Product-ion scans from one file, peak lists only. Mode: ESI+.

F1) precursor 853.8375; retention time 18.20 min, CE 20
MZ: 853.8383 577.7756 577.2751 527.7404 264.1419 263.1385 186.1232 110.0707 72.0801 70.0646
abundance: 16 10 19 8 14 100 9 15 9 21

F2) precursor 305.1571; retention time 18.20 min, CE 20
MZ: 305.1569
abundance: 100

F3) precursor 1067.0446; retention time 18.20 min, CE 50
MZ: 310.1372 225.0954 186.1208 155.0784 111.0714 110.0681 93.0416 83.0572 72.0775 70.0619
abundance: 6 6 6 6 5 100 6 8 8 38

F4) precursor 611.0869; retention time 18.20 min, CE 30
MZ: 488.3016 487.2986 359.2401 200.1395 129.1025 120.0810 102.0552 101.0712 86.0967 84.0447
abundance: 14 58 38 19 36 100 41 47 20 63

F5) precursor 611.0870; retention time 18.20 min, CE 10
MZ: 611.0866 603.6612 603.3269 579.9819 579.6479 487.2985 359.2401 317.6872 132.1021 120.0810
abundance: 100 16 16 12 11 19 16 17 11 11

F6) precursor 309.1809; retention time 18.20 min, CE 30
MZ: 291.1704 245.0471 166.0863 127.0947 126.0914 83.0857 59.0494 55.0545
abundance: 13 4 30 4 100 37 6 9

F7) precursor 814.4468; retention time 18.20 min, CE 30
MZ: 814.4461 399.2237 313.2236 295.2131 270.1813 200.1396 130.1058 129.1026 86.0968 84.0811
abundance: 5 5 12 10 9 37 6 100 8 14

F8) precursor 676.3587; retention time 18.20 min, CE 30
MZ: 442.1932 423.2243 371.1566 302.1348 277.1183 228.0981 215.1028 187.1079 166.0864 129.1024
abundance: 8 8 7 9 26 7 43 100 8 17

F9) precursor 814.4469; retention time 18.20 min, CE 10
MZ: 814.7807 814.4467
abundance: 100 72

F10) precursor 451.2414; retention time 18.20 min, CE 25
MZ: 277.1183 246.1086 228.0979 215.1028 188.1115 187.1078 175.0714 147.0765 127.0868 72.0810
abundance: 11 7 10 14 7 100 7 6 6 13

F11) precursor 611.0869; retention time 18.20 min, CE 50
MZ: 200.1395 129.1025 120.0810 112.0872 102.0552 101.0712 86.0967 84.0811 84.0447 70.0654
abundance: 13 69 93 11 25 41 37 40 100 18

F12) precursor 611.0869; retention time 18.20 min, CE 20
MZ: 488.3012 487.2984 359.2400 353.2057 318.1887 317.6872 120.0810 102.0552 101.0712 84.0447
abundance: 19 78 54 17 19 54 100 38 28 26

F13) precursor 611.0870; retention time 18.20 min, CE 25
MZ: 488.3014 487.2986 359.2402 317.6873 200.1395 129.1024 120.0811 102.0553 101.0713 84.0447
abundance: 16 71 48 28 17 24 100 46 40 47

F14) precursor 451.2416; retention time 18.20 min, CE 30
MZ: 277.1183 228.0979 187.1078 175.0714 147.0765 142.0864 129.1024 127.0867 120.0809 72.0810
abundance: 11 15 100 10 11 10 11 10 10 23

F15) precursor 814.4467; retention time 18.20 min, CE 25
MZ: 814.4466 652.3689 651.8674 442.2660 313.2235 295.2131 270.1813 200.1396 129.1026 84.0812
abundance: 100 5 8 6 11 8 7 43 68 6

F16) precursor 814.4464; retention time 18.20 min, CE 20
MZ: 814.4463 809.4384 808.7725 652.3686 651.8670 442.2655 313.2235 295.2128 200.1395 129.1025
abundance: 100 1 1 2 3 2 2 1 10 10

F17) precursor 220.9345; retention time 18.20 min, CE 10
MZ: 220.9345 198.0008 175.0278 157.0284 139.0179 137.9874 134.0124 133.0857 90.9766 89.0597
abundance: 9 31 7 29 16 31 7 7 100 7

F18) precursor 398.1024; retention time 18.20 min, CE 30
MZ: 375.0862 358.0797 358.0591 357.0756 349.1070 339.0650 331.0963 313.0858 258.0283 240.0177
abundance: 41 8 22 100 7 30 23 15 19 19

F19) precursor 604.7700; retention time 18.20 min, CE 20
MZ: 514.1964 386.1380 329.1163 314.2073 264.2689 201.1234 173.1286 166.0533 136.0759 86.0966
abundance: 15 14 15 19 8 64 41 100 7 23

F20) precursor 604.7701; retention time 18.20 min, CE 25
MZ: 514.1967 386.1381 329.1167 314.2075 264.2688 201.1235 173.1287 166.0535 136.0759 86.0968
abundance: 13 8 14 12 10 68 59 100 10 33

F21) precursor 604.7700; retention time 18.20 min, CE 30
MZ: 586.5913 525.2877 329.1165 264.2686 201.1236 173.1286 166.0534 136.0759 86.0968 74.0241
abundance: 13 12 15 21 71 93 100 16 54 15

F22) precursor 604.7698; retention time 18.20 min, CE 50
MZ: 264.2686 201.1236 173.1286 166.0534 136.0759 120.0810 86.0967 75.0266 74.0240 56.0498
abundance: 18 19 100 42 34 31 93 14 29 26

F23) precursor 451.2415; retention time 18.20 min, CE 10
MZ: 451.2356 435.2950 433.2341 428.0264 216.1063 215.1027 188.1112 187.1078
abundance: 30 4 4 3 9 100 7 91

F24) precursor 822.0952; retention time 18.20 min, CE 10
MZ: 822.4290 822.0949
abundance: 100 70

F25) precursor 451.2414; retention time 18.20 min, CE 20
MZ: 277.1183 246.1085 228.0980 215.1026 188.1113 187.1077 169.0972 166.0862 88.0394 72.0810
abundance: 6 3 4 23 8 100 3 3 3 6

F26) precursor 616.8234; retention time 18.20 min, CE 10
MZ: 616.8225 229.1180 86.0964
abundance: 100 2 2

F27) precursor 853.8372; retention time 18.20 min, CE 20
MZ: 853.8378 850.8327 850.6351 578.2763 577.7749 577.2733 528.2403 527.7390 263.1365 70.0619
abundance: 100 7 5 12 32 48 6 12 38 5

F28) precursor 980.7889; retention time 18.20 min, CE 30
MZ: 137.0793 136.0760 133.0612 119.0495 101.0714 91.0547 88.0398 84.0448 72.0812 70.0656
abundance: 7 100 14 8 9 9 9 25 9 7

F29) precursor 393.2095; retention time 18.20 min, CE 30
MZ: 393.2092 375.1336 365.1494 352.1376 351.1338 347.1386 333.1232 323.1386 305.1284 149.0233
abundance: 100 6 4 4 23 8 6 4 6 6

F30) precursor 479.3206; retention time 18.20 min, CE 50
MZ: 394.2502 393.2469 303.0496 203.0700 80.9477
abundance: 15 100 2 5 2

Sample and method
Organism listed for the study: Homo sapiens
Title: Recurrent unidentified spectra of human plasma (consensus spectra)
